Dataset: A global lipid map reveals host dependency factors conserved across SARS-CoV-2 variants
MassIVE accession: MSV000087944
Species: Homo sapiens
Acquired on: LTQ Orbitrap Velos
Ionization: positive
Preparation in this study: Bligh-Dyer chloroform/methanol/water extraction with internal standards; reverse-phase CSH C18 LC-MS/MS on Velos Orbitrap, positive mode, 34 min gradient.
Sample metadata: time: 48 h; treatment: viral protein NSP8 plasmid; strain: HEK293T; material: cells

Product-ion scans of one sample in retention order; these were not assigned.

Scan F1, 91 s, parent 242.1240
122.1292;0.040
123.0899;0.057
139.0706;0.050
196.8172;0.302
200.1240;0.383
224.2035;1.000
225.1391;0.681

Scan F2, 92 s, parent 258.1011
92.0313;0.025
143.8505;0.020
157.1228;0.022
174.1819;0.019
220.2614;0.030
258.0974;1.000

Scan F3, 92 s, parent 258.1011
58.1992;0.058
151.2171;0.343
156.2602;0.095
216.2534;0.190
225.9706;0.294
227.1996;0.048
230.3637;0.132
240.3095;1.000
241.3584;0.077

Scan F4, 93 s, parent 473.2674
123.0973;0.173
179.0612;0.133
195.1240;0.090
207.1625;0.172
267.1750;0.196
309.3300;0.097
312.2346;0.085
325.3139;0.140
333.0237;0.274
339.3783;0.079
385.1758;0.203
391.0849;1.000
397.3527;0.217
413.2635;0.139
415.3033;0.475
417.2641;0.130
421.0217;0.100
429.0156;0.158
437.4062;0.085
447.2454;0.089
455.2130;0.514
456.3695;0.133

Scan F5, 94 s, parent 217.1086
104.1406;0.108
114.1055;0.063
121.0882;0.062
155.0288;0.697
158.2054;0.148
173.1169;1.000
175.2249;0.017
189.1295;0.061
199.1538;0.664

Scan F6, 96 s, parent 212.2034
86.0667;0.587
126.0316;0.271
136.1702;0.244
141.0721;0.226
148.0709;0.062
152.0642;0.311
166.1287;0.023
169.1915;0.071
170.1346;0.227
179.1177;0.405
194.2491;0.309
195.2353;1.000

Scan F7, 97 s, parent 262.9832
105.0654;0.080
119.1277;0.058
121.0888;0.609
123.0950;0.407
181.1112;0.271
214.2581;0.108
220.1488;0.173
221.0080;0.135
244.2257;0.048
245.1844;1.000
246.2717;0.245
246.9592;0.245

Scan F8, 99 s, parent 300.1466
97.0261;0.024
98.9190;0.043
106.1238;0.241
137.0390;0.028
155.1826;0.012
189.2384;0.060
195.1973;0.021
227.2720;0.056
240.2775;0.092
241.0344;0.221
254.2944;0.136
264.3165;0.117
268.2818;0.769
282.2320;0.789
283.3007;1.000
284.1769;0.110

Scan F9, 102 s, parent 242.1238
81.0292;0.048
88.0219;0.081
182.0461;0.278
196.2389;0.030
197.2070;0.167
200.2262;0.050
224.2523;0.750
225.2537;1.000

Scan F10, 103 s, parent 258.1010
100.0013;0.020
119.0086;0.023
146.1878;0.023
147.1600;0.023
168.9004;0.020
181.0192;0.024
208.8077;0.023
258.0972;1.000

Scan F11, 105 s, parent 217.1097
111.1469;0.092
119.1054;0.082
129.0670;0.063
155.0991;1.000
158.1264;0.174
173.0547;0.886
176.1135;0.036
199.1740;0.628

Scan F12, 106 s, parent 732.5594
183.9988;1.000
417.3386;0.033
426.4858;0.029
476.9330;0.038
496.4252;0.025
521.3951;0.037
547.2777;0.044
555.5280;0.044
570.4730;0.063
581.7106;0.034
606.4581;0.039
646.9140;0.023
648.2620;0.024
649.9261;0.097
650.7936;0.109
671.7935;0.068
673.4597;0.046
674.4372;0.042
688.2332;0.027
697.1301;0.070
714.4188;0.120
715.5163;0.036

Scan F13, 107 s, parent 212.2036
72.0340;1.000
109.1243;0.102
136.1627;0.181
140.0783;0.277
150.1833;0.073
152.1390;0.345
168.1440;0.016
170.0915;0.080
179.1282;0.348
180.1371;0.108
184.1629;0.039
194.0747;0.184
195.9252;0.122

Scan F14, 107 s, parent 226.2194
81.1158;0.094
86.0756;0.355
136.1094;0.572
137.9945;0.042
141.0973;0.167
150.1364;0.051
151.1152;0.093
152.1682;0.428
154.1883;0.172
162.2071;0.137
194.2440;0.566
208.2231;0.958
209.1681;1.000

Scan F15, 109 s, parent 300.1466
86.0464;0.022
114.0911;0.069
165.1882;0.228
181.1010;0.092
194.0985;0.078
239.2383;0.051
240.2196;0.174
269.2682;0.084
283.2788;1.000
291.7567;0.067

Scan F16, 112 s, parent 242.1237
112.0718;0.093
142.1188;0.031
172.0386;0.034
207.0387;0.053
225.2010;1.000

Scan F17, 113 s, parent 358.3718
88.0530;0.035
98.1030;0.054
123.9841;0.108
142.8866;0.081
161.0935;0.022
247.2518;0.076
268.2617;0.122
283.1318;0.477
284.2308;0.123
284.9202;0.034
298.1844;0.075
299.1142;0.167
300.0063;0.236
340.2189;1.000
341.2405;0.201

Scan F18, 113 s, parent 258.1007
115.9134;0.019
145.0677;0.021
155.1019;0.017
169.8281;0.018
180.0464;0.017
258.0975;1.000

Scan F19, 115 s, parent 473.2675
257.1180;0.185
311.2518;0.285
325.2662;0.310
332.7266;0.281
341.2751;0.224
353.3684;0.309
357.3536;0.089
385.1346;0.022
386.2360;0.395
388.1306;0.083
399.3415;0.078
401.2651;0.268
408.9488;0.608
410.3365;0.198
411.3036;0.225
413.0394;0.280
415.3361;0.413
429.3900;0.476
455.5573;1.000

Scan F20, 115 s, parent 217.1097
99.1021;0.088
110.9761;0.102
155.1205;0.644
158.1019;0.158
173.0904;0.517
199.1665;1.000

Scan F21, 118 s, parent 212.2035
58.0203;0.115
134.9901;0.240
136.0928;0.469
138.0856;0.079
140.1577;0.348
152.0910;0.328
155.1821;0.178
166.1920;0.227
176.0027;0.059
177.1694;0.059
180.1849;0.279
195.1852;1.000

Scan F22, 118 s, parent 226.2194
124.0318;0.326
136.1584;0.604
137.9270;0.604
152.1773;0.558
155.1161;0.040
164.1938;0.072
166.1216;0.814
192.2403;0.186
194.1990;0.065
208.1345;1.000
209.2416;0.535

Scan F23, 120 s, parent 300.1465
126.0672;0.083
208.1932;0.036
214.9497;0.039
243.0750;0.065
259.1185;0.025
268.3127;1.000
283.3447;0.427

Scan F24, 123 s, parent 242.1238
142.1414;0.606
156.1735;0.126
182.1569;0.159
224.1767;0.612
225.2114;1.000

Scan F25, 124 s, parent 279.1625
104.9926;0.038
125.1294;0.077
141.1854;0.047
149.0818;0.332
155.1253;0.068
163.0753;0.135
167.2079;0.075
205.1042;1.000
223.2334;0.217
225.1763;0.138
237.1075;0.075
243.2235;0.095
261.2136;0.245
262.2706;0.100

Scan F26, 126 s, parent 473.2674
133.0280;0.479
193.0655;0.128
227.2830;0.301
303.0499;0.218
337.3174;0.184
339.0289;0.210
358.2012;0.329
366.3970;0.238
388.1643;0.316
389.1342;0.464
390.9641;0.305
391.6979;0.131
396.1944;0.134
410.1191;1.000
413.1192;0.261
415.0814;0.517
435.7478;0.269
437.4829;0.308
446.9996;0.533
456.3035;0.341
461.5318;0.660
464.0590;0.308

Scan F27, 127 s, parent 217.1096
125.1498;0.043
143.1127;0.073
155.1704;0.317
156.9838;0.081
173.1258;1.000
189.2131;0.092

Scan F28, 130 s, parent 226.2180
67.0687;0.107
85.9431;0.331
112.0701;0.036
123.0860;0.078
135.9482;0.146
137.0876;0.109
144.1212;0.015
152.1939;0.205
166.2128;0.281
167.2159;0.211
193.2448;0.262
194.1469;0.179
198.1398;0.014
208.2435;1.000

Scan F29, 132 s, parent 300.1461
83.0113;0.010
84.1004;0.017
96.9646;0.050
139.0739;0.031
149.9519;0.022
167.9543;0.147
199.1702;0.057
238.0077;0.016
239.1752;0.022
241.0386;0.050
255.3109;0.032
268.3250;0.370
283.3292;1.000

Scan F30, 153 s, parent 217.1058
84.9909;0.014
111.0823;0.147
125.1204;0.108
143.0810;0.108
145.1390;0.078
155.1545;0.589
173.1243;1.000
176.1092;0.015
185.2075;0.026
199.1089;0.739

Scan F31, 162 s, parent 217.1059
128.0938;0.035
129.0029;0.100
132.1768;0.035
155.1842;1.000
173.1525;0.804
199.2133;0.939

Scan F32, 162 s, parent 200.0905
81.1125;0.255
111.0524;0.090
114.0596;0.274
118.0549;0.069
119.0393;0.124
138.0827;0.572
140.0379;0.100
142.1568;0.331
145.1329;0.344
153.0149;0.066
154.1419;0.351
156.1674;0.100
158.9688;0.240
164.1837;0.050
171.0850;0.351
182.1913;1.000

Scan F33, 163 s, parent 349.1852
123.1111;0.028
133.0886;0.039
148.9723;0.043
155.1776;0.070
199.1690;0.033
217.0717;0.132
233.1364;0.042
243.0669;0.092
244.1765;0.058
257.2752;0.044
261.2048;0.101
267.1367;0.057
281.2265;0.033
286.7423;0.056
288.2548;0.059
291.1776;0.026
303.1146;0.027
305.1235;0.074
306.2665;0.042
317.1398;0.049
331.0625;1.000
340.4019;0.422

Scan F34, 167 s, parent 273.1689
99.0204;0.309
116.1146;0.500
117.1107;0.073
128.0987;0.520
133.0782;0.170
140.0764;0.294
160.0707;0.478
163.1180;0.190
170.1794;0.099
184.0096;0.409
185.0909;0.197
199.1626;0.223
200.2142;0.132
203.2258;0.344
211.0836;0.188
212.2198;0.868
213.0197;0.097
238.1307;0.141
255.2223;1.000
257.0220;0.258
263.7751;0.526

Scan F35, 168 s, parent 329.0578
98.9849;0.239
114.1031;0.034
148.0163;0.035
153.9484;0.038
268.1924;1.000
268.2259;0.050
268.2648;0.188
293.1921;0.032
311.2055;0.049

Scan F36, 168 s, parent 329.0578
74.9875;0.041
99.0698;0.028
116.9839;0.027
135.1381;0.031
149.1884;0.029
181.0970;0.040
213.1393;0.033
229.0061;0.047
237.2627;0.031
243.2218;0.025
247.1146;0.028
250.9470;0.067
252.9942;0.206
255.0926;0.074
268.2707;1.000
284.3254;0.059
287.2551;0.035
293.3049;0.058
298.3389;0.025
310.3749;0.062
311.2173;0.670
312.2468;0.097

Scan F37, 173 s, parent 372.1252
129.0582;0.050
147.0544;0.079
220.1129;0.078
222.2146;0.094
242.2049;0.084
260.1167;0.089
269.2764;0.085
271.0527;0.086
289.9997;0.204
302.0757;1.000
309.2534;0.053
310.2260;0.066
314.2093;0.126
327.2509;0.068
335.9817;0.044
337.2910;0.065
352.3673;0.080
353.4090;0.048
354.3864;0.641
355.2193;0.498
355.9296;0.081
363.3263;0.102

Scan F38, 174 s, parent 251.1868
59.0915;0.585
99.0566;0.024
101.1409;0.051
115.1306;0.052
117.0151;1.000
128.9307;0.201
134.0938;0.032
139.1258;0.010
145.1627;0.062
147.0543;0.061
157.0533;0.084
175.0682;0.728
177.1573;0.013
181.1603;0.015
187.0476;0.015
193.0746;0.256
215.1562;0.043
219.1844;0.018
233.1286;0.322

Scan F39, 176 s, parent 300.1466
88.1048;0.047
109.1507;0.131
159.9388;0.026
164.0707;0.058
168.2128;0.025
169.1025;0.045
184.1265;0.076
193.8784;0.075
211.8660;0.049
239.1089;0.109
240.0577;0.083
242.1866;0.074
243.1284;0.130
249.1844;0.154
268.2789;0.680
269.2341;0.027
272.1907;0.027
273.3444;0.032
281.1876;0.146
282.2756;0.711
283.1671;1.000
287.9522;0.025

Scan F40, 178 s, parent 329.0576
116.1381;0.019
117.1525;0.039
133.1485;0.021
135.0346;0.022
175.0953;0.046
183.2182;0.017
237.2555;0.122
247.1263;0.025
251.1051;0.106
253.0654;0.230
255.2475;0.059
266.2031;0.042
268.2332;0.748
270.1653;0.025
270.9951;0.028
284.2670;0.019
293.3580;0.018
294.2573;0.033
297.2587;0.045
301.3109;0.029
310.2438;0.103
311.3161;1.000

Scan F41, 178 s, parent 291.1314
84.1186;0.065
85.0982;0.041
143.1855;0.049
153.0305;0.013
177.2240;0.035
179.1243;0.239
191.1165;0.043
193.8127;0.126
195.1383;0.046
202.2519;0.051
209.1861;0.036
216.1360;0.181
218.2506;0.033
229.2096;0.049
230.2801;0.063
230.9583;0.041
235.2378;0.170
245.2579;0.214
246.1195;0.196
255.1836;0.082
263.2314;0.254
273.1063;1.000

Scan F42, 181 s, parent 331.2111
95.0483;0.008
98.9847;0.010
156.1683;0.008
174.9777;0.009
188.7749;0.009
252.1998;0.010
270.2073;0.017
312.2098;0.010
331.2108;1.000

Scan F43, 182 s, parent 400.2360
88.1049;0.208
130.0415;0.302
194.0944;0.137
207.1710;0.198
217.1941;0.118
255.2084;0.237
267.1769;0.429
297.1440;0.264
300.1331;0.410
310.3166;0.143
315.2542;0.159
318.2563;0.214
319.2819;0.562
321.7239;0.102
340.2973;0.477
342.4167;0.416
356.2747;0.222
364.2926;0.279
367.8040;0.125
382.2722;1.000
383.2917;0.271
391.8448;0.487

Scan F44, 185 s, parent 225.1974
98.0647;1.000
124.9859;0.138
149.1792;0.106
157.1193;0.051
165.0806;0.155
180.1464;0.156
183.1364;0.126
189.1634;0.222
207.1877;0.826

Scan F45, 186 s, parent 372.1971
122.1305;0.050
128.9569;0.071
130.0105;0.032
147.1082;0.172
183.1949;0.045
214.9283;0.031
224.1929;0.073
241.1354;0.053
252.3182;0.042
259.1977;0.044
260.2171;0.179
266.1815;0.048
282.2197;0.053
282.8746;0.036
297.3398;0.058
302.1160;0.049
310.0919;0.033
312.2986;0.110
314.2079;0.342
353.4077;0.062
354.3731;1.000
355.2763;0.391

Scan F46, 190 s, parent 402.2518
88.0718;0.180
186.0716;0.223
208.1640;0.197
264.1525;0.184
274.1942;0.254
279.2732;0.532
319.9527;0.116
321.0041;0.494
328.3617;0.212
329.1119;0.098
338.9384;0.281
341.3573;0.260
344.1112;0.510
344.8099;0.264
346.3897;0.455
359.2587;0.220
370.3862;0.276
374.3096;0.099
383.6546;0.338
384.4586;1.000
385.2799;0.464
385.9727;0.189

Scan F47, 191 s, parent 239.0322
97.8927;0.298
101.9018;0.277
109.1330;0.261
132.0980;0.250
133.0863;1.000
133.8877;0.389
144.0029;0.296
164.1633;0.273
179.1407;0.252
193.8130;0.280
214.0375;0.256
239.0312;0.968

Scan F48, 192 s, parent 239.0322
72.0386;1.000
81.0550;0.045
88.0224;0.909
89.0711;0.066
97.1045;0.015
133.1359;0.195
135.0878;0.027
146.1253;0.041
151.1528;0.019
155.1996;0.011
167.0444;0.013
173.1564;0.029
177.1863;0.078
211.0023;0.021
220.0122;0.019
221.1434;0.062
221.9610;0.014

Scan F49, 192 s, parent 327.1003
89.0475;0.113
99.1262;0.110
133.0398;0.146
135.0343;0.110
137.1608;0.059
174.9757;0.135
177.1481;0.064
217.1605;0.077
234.1774;0.089
235.2464;0.066
245.0381;0.578
250.9585;1.000
253.2999;0.167
265.2863;0.109
267.2771;0.076
282.1874;0.051
294.2540;0.061
299.1652;0.165
308.2764;0.157
309.2771;0.749
310.3444;0.092
318.8268;0.093

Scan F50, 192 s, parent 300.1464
139.9427;0.008
178.9292;0.008
247.9156;0.009
254.2133;0.056
255.2162;0.020
268.2642;0.009
282.2828;0.009
300.1463;1.000

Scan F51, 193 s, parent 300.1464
85.0772;0.041
102.0792;0.058
111.0767;0.037
111.9454;0.033
114.1019;0.029
143.1145;0.048
144.9576;0.030
152.0891;0.050
183.0040;0.049
196.2018;0.037
211.1095;0.045
219.1248;0.036
232.0056;0.029
238.1988;0.061
240.2249;0.043
243.2679;0.034
248.2533;0.037
254.2581;1.000
268.3189;0.200
272.3265;0.076
282.2148;0.607
283.2419;0.322

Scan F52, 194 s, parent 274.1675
98.0684;0.029
103.0238;0.068
134.1288;0.066
169.1824;0.089
170.1496;0.031
172.0808;1.000
176.0586;0.226
185.8351;0.204
199.0799;0.022
204.1718;0.115
212.1992;0.085
213.1607;0.201
215.1514;0.059
217.0070;0.133
227.8005;0.080
255.1784;0.288
256.1433;0.469
257.1703;0.344

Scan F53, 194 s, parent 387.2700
105.1132;0.031
107.0260;0.016
116.9953;0.034
118.9763;0.024
131.0705;0.032
215.1906;0.019
218.9664;0.069
241.1820;0.037
263.0855;0.029
284.1833;0.822
306.0870;0.024
326.2724;0.085
327.1306;0.021
329.1778;1.000
330.9984;0.017
342.3177;0.025
343.1009;0.052
345.2822;0.020
352.3396;0.023
369.1069;0.157
369.7488;0.126
370.7310;0.033

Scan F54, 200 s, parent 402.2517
88.1208;0.236
102.0923;0.217
217.0164;0.120
235.2125;0.499
237.0447;0.123
239.9076;0.252
251.2458;0.129
283.1877;0.116
285.2311;0.186
288.2786;0.242
298.2055;0.250
311.2825;0.104
317.0631;0.366
320.9907;0.633
329.2141;0.315
339.0897;0.147
342.2154;0.173
344.2437;0.530
357.0171;0.313
384.2890;1.000
385.1380;0.341
393.7864;0.537

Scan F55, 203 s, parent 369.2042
81.1001;0.089
149.0770;0.088
161.1659;0.088
184.2293;0.117
187.1177;0.173
221.2267;0.208
240.1849;0.105
243.0081;0.177
281.2345;0.102
287.1109;0.120
292.2850;0.089
294.1896;0.124
295.2756;0.298
308.0836;0.158
309.1390;0.908
310.3663;0.243
311.1461;0.906
327.0019;0.337
333.0785;0.187
351.1909;1.000
352.3281;0.339
360.2777;0.294

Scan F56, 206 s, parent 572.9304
227.2324;0.024
317.0090;0.256
317.9629;0.044
318.9327;1.000
389.4124;0.024
439.0607;0.024
446.2511;0.011
474.3095;0.012
477.2521;0.015
479.3643;0.021
488.3149;0.011
491.3650;0.013
514.4766;0.020
515.3640;0.021
528.6487;0.017
536.1323;0.013
549.0500;0.021
554.3472;0.013
555.4142;0.121
563.2235;0.013
564.2805;0.012
566.4391;0.013

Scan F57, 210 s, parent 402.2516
88.0506;0.147
179.0863;0.068
239.2594;0.024
256.2650;0.049
261.1646;0.027
265.2544;0.185
299.2691;0.049
314.1898;0.019
317.0981;0.081
320.2834;0.232
321.3478;0.064
328.2061;0.054
330.2398;0.056
344.3862;0.114
346.3520;0.031
366.3381;0.051
367.3590;0.057
370.1125;0.083
384.3096;1.000
385.4328;0.456
393.2713;0.124

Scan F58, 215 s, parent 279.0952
89.0580;0.489
91.0814;0.039
101.0613;0.021
129.1122;0.050
133.0356;0.296
149.1173;0.090
151.1657;0.042
153.0399;0.019
155.1296;0.044
159.1401;0.015
173.1860;0.582
177.1403;0.371
191.2188;0.029
195.0932;1.000
204.1475;0.049
205.0517;0.249
217.2029;0.093
218.8693;0.020
220.9551;0.095
235.2390;0.124
246.2274;0.031
261.2911;0.182

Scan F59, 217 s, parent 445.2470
111.0522;0.084
129.0316;0.149
141.1446;0.048
154.9914;0.431
173.0189;0.333
211.1037;0.170
217.0346;1.000
240.7960;0.064
255.1156;0.942
273.1752;0.040
312.2170;0.117
317.1505;0.459
327.2734;0.066
345.1064;0.758
361.8640;0.039
362.9334;0.097
383.2660;0.110
387.2885;0.046
401.1749;0.656
427.3133;0.443
428.9475;0.303
436.8152;0.066

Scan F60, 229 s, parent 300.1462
89.1272;0.036
107.0983;0.072
111.0998;0.071
112.0020;0.042
125.1133;0.055
146.1453;0.025
159.1087;0.034
169.0708;0.014
220.1439;0.077
225.0032;0.041
228.1600;0.051
230.2307;0.076
231.0648;0.012
240.2221;0.052
241.0442;0.078
243.3018;0.105
265.2344;0.080
269.2907;0.228
272.3293;0.178
281.3511;0.316
282.2654;1.000
283.2092;0.744

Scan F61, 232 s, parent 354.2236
81.1039;0.034
200.2470;0.100
204.0335;0.044
217.2697;0.030
265.1450;0.053
266.0886;0.063
272.2501;0.159
280.2734;0.060
291.3017;0.043
292.2939;0.050
294.1157;0.047
295.1501;0.069
296.3061;0.048
297.3055;0.043
309.2946;0.107
319.1764;1.000
319.9213;0.068
322.3208;0.052
327.2095;0.069
336.3647;0.719
337.3544;0.206
338.0914;0.061

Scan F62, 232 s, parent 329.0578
117.0642;0.120
137.0609;0.039
175.0005;0.069
177.0066;0.067
183.0968;0.054
194.9973;0.024
217.2596;0.036
227.1874;0.053
229.9802;0.030
247.0551;0.076
250.9987;0.346
253.0558;0.744
255.2118;0.217
268.3238;1.000
269.2609;0.043
271.1660;0.072
283.2446;0.055
284.3486;0.332
291.1411;0.032
297.3463;0.118
310.2386;0.158
311.2481;0.427

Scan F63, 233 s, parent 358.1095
88.0806;0.044
109.1034;0.040
110.0932;0.075
133.1257;0.053
191.0262;0.073
200.7858;0.035
229.1673;0.042
266.3325;0.060
283.2452;0.098
284.3245;0.150
288.2635;0.033
296.1108;0.312
297.3073;0.074
297.9804;0.048
312.3824;0.106
313.3304;0.031
317.0449;0.097
322.0967;0.061
326.0842;0.030
339.3791;0.184
340.3268;1.000
341.2211;0.184
